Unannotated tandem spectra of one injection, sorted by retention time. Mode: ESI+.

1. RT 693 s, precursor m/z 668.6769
mz | INTENSITY
604.612 | 100
311.295 | 95
622.610 | 86
430.913 | 80
226.948 | 62
623.617 | 59
362.927 | 51
665.390 | 45
157.103 | 41
266.281 | 39

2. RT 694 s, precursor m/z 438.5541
mz | INTENSITY
371.163 | 100
374.161 | 37
436.298 | 37
372.169 | 34
282.959 | 29
373.153 | 29
214.249 | 28
304.087 | 28
397.348 | 28
380.387 | 27

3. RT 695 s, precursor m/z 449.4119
mz | INTENSITY
242.920 | 100
226.952 | 82
243.940 | 80
372.155 | 66
128.951 | 55
407.273 | 54
107.960 | 53
447.246 | 50
66.998 | 47
120.076 | 47

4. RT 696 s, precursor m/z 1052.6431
mz | INTENSITY
430.914 | 100
226.951 | 75
644.586 | 26
362.925 | 23
158.961 | 20
294.939 | 15
645.602 | 12
431.915 | 12
741.463 | 8
243.938 | 8

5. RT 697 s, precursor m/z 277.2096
mz | INTENSITY
275.123 | 100
69.957 | 84
258.075 | 79
254.066 | 74
259.009 | 68
163.906 | 65
210.975 | 60
57.965 | 57
171.098 | 57
189.141 | 57

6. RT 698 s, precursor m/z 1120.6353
mz | INTENSITY
498.899 | 100
226.950 | 70
362.927 | 26
644.588 | 18
430.911 | 18
158.963 | 17
499.893 | 12
645.592 | 12
294.930 | 12
534.335 | 12

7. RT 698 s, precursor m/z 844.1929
mz | INTENSITY
226.949 | 100
158.963 | 17
841.546 | 14
711.108 | 9
752.981 | 8
158.811 | 8
841.740 | 8
439.165 | 8
704.858 | 8
840.574 | 8

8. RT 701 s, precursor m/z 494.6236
mz | INTENSITY
226.952 | 100
362.926 | 42
158.964 | 16
430.916 | 14
295.938 | 10
200.142 | 10
491.295 | 9
315.664 | 8
461.293 | 8
270.319 | 8

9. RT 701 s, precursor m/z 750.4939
mz | INTENSITY
709.382 | 100
711.380 | 73
710.385 | 49
712.384 | 26
746.850 | 15
747.852 | 14
714.384 | 8
207.096 | 7
437.296 | 7
713.422 | 7

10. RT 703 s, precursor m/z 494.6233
mz | INTENSITY
226.953 | 100
294.938 | 26
158.964 | 20
362.925 | 16
270.317 | 15
492.546 | 13
242.283 | 12
425.128 | 11
460.288 | 11
406.876 | 10

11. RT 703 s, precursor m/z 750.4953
mz | INTENSITY
709.380 | 100
710.383 | 60
711.377 | 45
712.383 | 43
746.846 | 15
713.381 | 14
750.503 | 11
207.102 | 11
747.848 | 10
226.947 | 9

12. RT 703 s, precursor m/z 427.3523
mz | INTENSITY
226.951 | 100
158.966 | 25
425.280 | 15
311.291 | 10
294.948 | 10
424.272 | 10
126.928 | 9
385.187 | 9
226.985 | 9
255.083 | 8

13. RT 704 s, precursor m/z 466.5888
mz | INTENSITY
226.953 | 100
212.205 | 64
389.883 | 60
391.239 | 59
322.315 | 58
331.198 | 54
362.931 | 53
400.128 | 53
464.120 | 51
309.167 | 50

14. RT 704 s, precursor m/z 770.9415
mz | INTENSITY
226.949 | 100
498.900 | 64
430.908 | 43
158.963 | 35
362.924 | 34
566.887 | 32
634.870 | 18
499.904 | 12
227.951 | 11
705.532 | 10

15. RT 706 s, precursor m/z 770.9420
mz | INTENSITY
226.950 | 100
566.880 | 43
430.910 | 39
498.900 | 37
634.880 | 24
362.929 | 19
158.963 | 13
499.904 | 12
432.908 | 11
606.757 | 10

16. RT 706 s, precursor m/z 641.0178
mz | INTENSITY
226.948 | 100
639.400 | 84
146.122 | 78
285.186 | 75
189.081 | 74
597.116 | 74
494.897 | 71
606.886 | 66
295.245 | 64
160.972 | 62

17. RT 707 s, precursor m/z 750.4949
mz | INTENSITY
709.381 | 100
711.382 | 61
710.386 | 45
712.383 | 24
226.952 | 22
362.926 | 15
746.849 | 15
693.342 | 14
713.381 | 12
158.961 | 12

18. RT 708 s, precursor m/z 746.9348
mz | INTENSITY
709.378 | 100
710.384 | 33
711.384 | 23
744.827 | 22
226.951 | 20
693.350 | 19
200.950 | 15
745.413 | 12
710.091 | 9
300.162 | 9

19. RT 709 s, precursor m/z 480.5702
mz | INTENSITY
256.265 | 100
284.286 | 54
478.250 | 50
364.264 | 48
413.271 | 45
447.235 | 44
411.129 | 41
200.951 | 40
478.736 | 40
159.970 | 36

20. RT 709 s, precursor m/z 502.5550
mz | INTENSITY
500.513 | 100
226.948 | 46
252.878 | 27
437.264 | 26
253.878 | 21
459.354 | 19
295.945 | 18
294.977 | 18
227.959 | 17
500.408 | 17

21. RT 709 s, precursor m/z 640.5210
mz | INTENSITY
336.931 | 100
226.949 | 82
362.928 | 76
638.637 | 66
536.930 | 62
311.298 | 58
621.686 | 58
314.385 | 54
343.231 | 54
503.899 | 53

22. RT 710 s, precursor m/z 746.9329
mz | INTENSITY
709.382 | 100
710.387 | 53
226.952 | 40
711.379 | 24
200.951 | 19
745.429 | 13
709.474 | 12
644.591 | 11
506.203 | 11
612.951 | 11

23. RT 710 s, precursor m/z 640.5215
mz | INTENSITY
158.964 | 100
507.137 | 90
636.724 | 81
629.969 | 74
638.447 | 63
252.883 | 59
537.562 | 59
606.383 | 59
383.254 | 58
577.581 | 58

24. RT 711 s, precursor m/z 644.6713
mz | INTENSITY
642.577 | 100
641.954 | 34
362.928 | 14
640.941 | 13
507.137 | 12
446.885 | 11
302.183 | 11
471.489 | 10
284.317 | 10
430.910 | 10

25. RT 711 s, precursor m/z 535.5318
mz | INTENSITY
284.293 | 100
532.548 | 58
533.330 | 45
532.861 | 40
492.545 | 36
270.311 | 34
254.283 | 31
425.219 | 31
454.794 | 30
226.952 | 30

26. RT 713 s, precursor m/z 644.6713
mz | INTENSITY
642.576 | 100
642.412 | 34
226.950 | 21
640.941 | 20
437.883 | 15
362.922 | 15
641.447 | 14
643.086 | 14
246.115 | 14
611.434 | 14

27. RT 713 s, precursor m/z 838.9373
mz | INTENSITY
226.950 | 100
566.888 | 22
702.863 | 20
158.962 | 20
634.884 | 15
430.912 | 15
362.925 | 14
498.906 | 11
770.851 | 8
635.904 | 8

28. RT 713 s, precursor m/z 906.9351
mz | INTENSITY
226.950 | 100
362.928 | 29
430.913 | 26
566.890 | 23
294.936 | 21
702.859 | 19
634.876 | 18
770.845 | 16
158.965 | 14
363.921 | 14

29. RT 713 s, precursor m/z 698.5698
mz | INTENSITY
226.951 | 100
430.914 | 25
362.922 | 21
698.564 | 19
632.554 | 16
311.290 | 14
566.882 | 14
498.891 | 13
271.170 | 10
696.676 | 10

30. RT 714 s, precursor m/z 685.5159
mz | INTENSITY
226.949 | 100
683.595 | 62
618.404 | 60
158.960 | 59
617.566 | 59
683.426 | 59
423.251 | 57
416.902 | 52
310.915 | 46
446.337 | 46

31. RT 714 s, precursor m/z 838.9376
mz | INTENSITY
226.951 | 100
430.913 | 29
566.887 | 24
158.964 | 18
362.927 | 18
702.865 | 16
498.904 | 12
634.877 | 9
567.887 | 8
294.936 | 7

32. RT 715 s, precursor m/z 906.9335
mz | INTENSITY
226.951 | 100
634.873 | 34
770.849 | 33
362.926 | 29
430.914 | 21
158.962 | 19
702.858 | 17
498.892 | 15
200.950 | 14
903.546 | 13

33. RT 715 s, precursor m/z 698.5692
mz | INTENSITY
226.951 | 100
430.911 | 64
566.886 | 23
362.927 | 14
158.965 | 14
696.641 | 12
633.554 | 11
634.872 | 9
661.893 | 9
312.301 | 8

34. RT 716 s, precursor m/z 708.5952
mz | INTENSITY
495.265 | 100
663.455 | 67
551.328 | 35
496.265 | 33
644.594 | 31
664.457 | 22
439.200 | 21
607.384 | 15
552.329 | 15
495.317 | 9

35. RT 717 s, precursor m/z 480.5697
mz | INTENSITY
256.263 | 100
228.231 | 31
182.944 | 13
285.301 | 12
284.294 | 12
473.934 | 12
143.177 | 12
242.289 | 12
478.309 | 12
226.951 | 11

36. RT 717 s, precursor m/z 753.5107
mz | INTENSITY
685.436 | 100
686.436 | 55
711.377 | 24
710.381 | 21
687.447 | 20
712.378 | 17
709.381 | 16
226.951 | 12
158.961 | 9
714.379 | 8

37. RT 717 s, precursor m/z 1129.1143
mz | INTENSITY
466.535 | 100
467.538 | 53
226.949 | 31
430.915 | 9
362.926 | 8
566.879 | 8
468.544 | 7
686.431 | 7
467.411 | 6
854.806 | 6

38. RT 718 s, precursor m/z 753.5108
mz | INTENSITY
685.438 | 100
686.438 | 45
709.383 | 24
226.951 | 16
687.441 | 16
711.383 | 15
710.382 | 13
712.373 | 12
750.613 | 6
688.449 | 6

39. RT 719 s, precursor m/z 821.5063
mz | INTENSITY
685.438 | 100
686.440 | 56
226.953 | 34
819.533 | 14
687.446 | 11
362.926 | 9
161.103 | 9
722.559 | 8
162.123 | 7
305.875 | 6

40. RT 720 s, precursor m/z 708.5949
mz | INTENSITY
495.264 | 100
663.454 | 65
551.328 | 41
664.456 | 32
496.267 | 31
607.389 | 26
439.204 | 16
552.332 | 14
440.201 | 9
608.396 | 8

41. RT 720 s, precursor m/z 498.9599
mz | INTENSITY
226.951 | 100
362.927 | 24
495.572 | 18
158.965 | 13
320.867 | 13
242.291 | 9
227.949 | 8
496.569 | 8
459.413 | 7
430.915 | 7

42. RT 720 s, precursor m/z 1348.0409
mz | INTENSITY
685.437 | 100
686.440 | 38
687.437 | 21
566.884 | 9
226.950 | 8
906.827 | 7
498.895 | 7
158.967 | 6
682.347 | 6
910.284 | 6

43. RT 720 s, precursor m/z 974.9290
mz | INTENSITY
226.950 | 100
362.923 | 30
838.840 | 22
702.862 | 18
430.918 | 15
158.961 | 15
294.938 | 14
310.131 | 13
906.806 | 11
315.224 | 11

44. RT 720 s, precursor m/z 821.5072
mz | INTENSITY
685.438 | 100
686.440 | 37
226.952 | 22
163.122 | 16
430.912 | 14
687.469 | 13
687.431 | 11
817.075 | 10
819.538 | 10
702.884 | 9

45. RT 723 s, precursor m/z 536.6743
mz | INTENSITY
534.593 | 100
533.359 | 84
504.809 | 71
534.796 | 58
329.131 | 57
270.323 | 55
487.819 | 54
469.802 | 52
534.994 | 52
453.784 | 49

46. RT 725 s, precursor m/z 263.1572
mz | INTENSITY
261.132 | 100
263.159 | 16
220.003 | 7
45.997 | 7
148.838 | 7
188.811 | 6
242.879 | 6
243.066 | 6
239.844 | 5

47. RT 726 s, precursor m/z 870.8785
mz | INTENSITY
226.951 | 100
430.915 | 26
498.902 | 20
566.885 | 18
227.952 | 18
158.962 | 16
362.923 | 15
295.945 | 12
841.554 | 10
363.926 | 10

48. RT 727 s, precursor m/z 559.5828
mz | INTENSITY
226.949 | 100
354.892 | 96
557.492 | 90
330.841 | 67
257.156 | 65
228.961 | 64
283.318 | 62
492.141 | 62
489.778 | 59
201.981 | 58

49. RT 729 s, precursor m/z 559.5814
mz | INTENSITY
307.294 | 100
281.295 | 96
313.284 | 94
179.064 | 90
556.067 | 90
264.125 | 88
268.959 | 87
226.950 | 83
158.964 | 81
499.392 | 81

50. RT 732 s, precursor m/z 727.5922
mz | INTENSITY
685.436 | 100
686.439 | 50
687.443 | 15
226.954 | 4
362.930 | 3
725.973 | 3
724.465 | 3
726.044 | 3
704.438 | 3
466.400 | 3

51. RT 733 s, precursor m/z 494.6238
mz | INTENSITY
226.951 | 100
362.929 | 24
158.966 | 20
430.910 | 17
242.286 | 12
492.545 | 11
294.940 | 10
453.340 | 8
358.149 | 8
254.282 | 7

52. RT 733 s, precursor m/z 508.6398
mz | INTENSITY
256.260 | 100
371.167 | 77
226.949 | 70
506.517 | 67
469.351 | 61
471.790 | 58
505.406 | 57
430.950 | 55
308.665 | 54
329.244 | 51

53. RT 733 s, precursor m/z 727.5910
mz | INTENSITY
685.436 | 100
686.439 | 50
687.444 | 15
362.932 | 4
725.531 | 4
726.035 | 4
294.939 | 3
684.486 | 3
226.952 | 3
688.471 | 3

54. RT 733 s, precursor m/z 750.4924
mz | INTENSITY
709.382 | 100
710.384 | 37
746.845 | 26
711.383 | 18
226.952 | 17
712.385 | 14
747.596 | 12
747.858 | 12
685.428 | 12
269.113 | 11

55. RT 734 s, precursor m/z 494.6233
mz | INTENSITY
226.952 | 100
362.923 | 26
158.962 | 12
492.543 | 11
242.249 | 7
430.919 | 7
425.131 | 6
294.941 | 6
357.137 | 6
237.104 | 6

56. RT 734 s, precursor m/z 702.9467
mz | INTENSITY
430.913 | 100
226.952 | 89
158.963 | 61
362.928 | 37
294.941 | 20
498.903 | 17
699.488 | 16
566.887 | 14
701.398 | 13
500.898 | 13

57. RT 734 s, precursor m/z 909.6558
mz | INTENSITY
226.951 | 100
631.254 | 94
555.233 | 37
430.915 | 36
537.225 | 34
538.228 | 30
909.656 | 28
158.964 | 28
581.218 | 27
362.926 | 24

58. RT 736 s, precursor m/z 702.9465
mz | INTENSITY
226.952 | 100
430.913 | 73
158.964 | 40
362.927 | 34
566.889 | 20
498.905 | 17
227.956 | 11
699.605 | 10
634.875 | 9
495.262 | 9

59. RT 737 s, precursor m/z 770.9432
mz | INTENSITY
226.951 | 100
430.911 | 69
498.900 | 53
566.887 | 50
634.875 | 33
158.963 | 30
499.901 | 20
362.931 | 19
294.938 | 13
702.866 | 11

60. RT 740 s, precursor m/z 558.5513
mz | INTENSITY
516.631 | 100
227.005 | 83
363.010 | 68
556.484 | 53
556.001 | 50
425.235 | 45
297.259 | 44
287.154 | 41
352.980 | 41
523.476 | 40

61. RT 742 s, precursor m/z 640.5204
mz | INTENSITY
507.142 | 100
226.951 | 77
243.945 | 61
371.164 | 61
162.118 | 60
508.995 | 58
158.964 | 56
365.960 | 56
573.153 | 56
362.929 | 55

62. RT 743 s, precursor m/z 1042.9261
mz | INTENSITY
227.006 | 100
363.014 | 64
907.048 | 59
771.039 | 39
431.014 | 39
839.043 | 26
703.024 | 24
432.016 | 18
1041.333 | 16
567.038 | 16

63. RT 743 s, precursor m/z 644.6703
mz | INTENSITY
642.734 | 100
507.261 | 33
431.014 | 32
284.272 | 26
641.589 | 26
554.188 | 25
642.591 | 24
579.338 | 24
614.504 | 23
105.096 | 22

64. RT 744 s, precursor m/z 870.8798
mz | INTENSITY
227.005 | 100
431.018 | 30
363.014 | 30
635.031 | 24
567.027 | 17
228.005 | 15
867.777 | 15
499.032 | 14
868.785 | 12
617.628 | 12

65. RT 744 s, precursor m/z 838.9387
mz | INTENSITY
227.005 | 100
703.030 | 20
567.023 | 18
431.017 | 17
363.014 | 15
635.037 | 11
159.000 | 10
499.022 | 10
295.011 | 9
704.039 | 6

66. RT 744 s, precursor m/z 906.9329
mz | INTENSITY
227.006 | 100
771.035 | 38
499.017 | 33
431.017 | 31
363.013 | 29
537.355 | 21
839.048 | 16
555.370 | 16
631.408 | 16
704.033 | 14

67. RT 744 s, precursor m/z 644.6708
mz | INTENSITY
371.253 | 100
159.004 | 93
642.733 | 91
508.254 | 74
641.571 | 73
284.331 | 71
642.651 | 68
553.540 | 66
641.099 | 65
265.196 | 64

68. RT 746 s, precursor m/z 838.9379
mz | INTENSITY
227.004 | 100
431.016 | 35
567.022 | 34
703.026 | 34
635.014 | 23
159.000 | 18
704.035 | 12
363.012 | 10
569.042 | 9
636.016 | 8

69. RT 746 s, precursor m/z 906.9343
mz | INTENSITY
227.005 | 100
635.027 | 45
703.028 | 30
567.021 | 28
771.036 | 25
363.014 | 24
431.017 | 21
631.402 | 17
159.002 | 17
537.349 | 16

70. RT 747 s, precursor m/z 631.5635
mz | INTENSITY
227.005 | 100
363.013 | 88
159.002 | 75
431.017 | 74
295.010 | 17
499.023 | 13
629.617 | 11
91.000 | 10
567.025 | 9
522.970 | 9

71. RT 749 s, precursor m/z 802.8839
mz | INTENSITY
226.949 | 100
430.910 | 31
158.962 | 29
362.927 | 21
431.911 | 17
670.610 | 14
146.114 | 13
565.325 | 12
498.901 | 12
553.850 | 11

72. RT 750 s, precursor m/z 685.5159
mz | INTENSITY
430.908 | 100
226.951 | 95
683.414 | 69
158.963 | 40
362.921 | 38
311.926 | 34
683.488 | 31
683.576 | 30
600.865 | 29
587.219 | 26

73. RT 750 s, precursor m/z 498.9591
mz | INTENSITY
226.951 | 100
362.924 | 32
495.558 | 22
158.963 | 19
294.935 | 15
496.564 | 11
430.914 | 9
496.548 | 9
227.957 | 8
496.822 | 7

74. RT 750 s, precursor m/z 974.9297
mz | INTENSITY
226.950 | 100
362.927 | 57
838.839 | 35
158.961 | 31
770.848 | 30
430.910 | 27
702.860 | 26
566.888 | 23
466.535 | 17
634.873 | 16

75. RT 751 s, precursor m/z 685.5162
mz | INTENSITY
685.517 | 100
226.977 | 25
683.651 | 7
566.949 | 6
683.504 | 5
615.547 | 5
158.982 | 5
479.162 | 5
682.665 | 5
437.923 | 4

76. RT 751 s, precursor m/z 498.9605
mz | INTENSITY
226.978 | 100
158.980 | 27
362.969 | 19
294.972 | 9
497.431 | 4
363.980 | 4
52.893 | 3
159.991 | 3
184.914 | 3
227.975 | 3

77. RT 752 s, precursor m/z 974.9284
mz | INTENSITY
226.977 | 100
362.969 | 44
770.938 | 22
158.984 | 18
430.964 | 15
703.956 | 13
838.938 | 13
566.957 | 12
702.949 | 11
634.954 | 10

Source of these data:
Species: Cyanobacteria
Mass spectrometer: maXis
Preparation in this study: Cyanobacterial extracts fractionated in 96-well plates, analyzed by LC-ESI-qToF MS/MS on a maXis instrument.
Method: LC-ESI-qToF MS/MS, maXis
Title: Cyanobacteria
Repository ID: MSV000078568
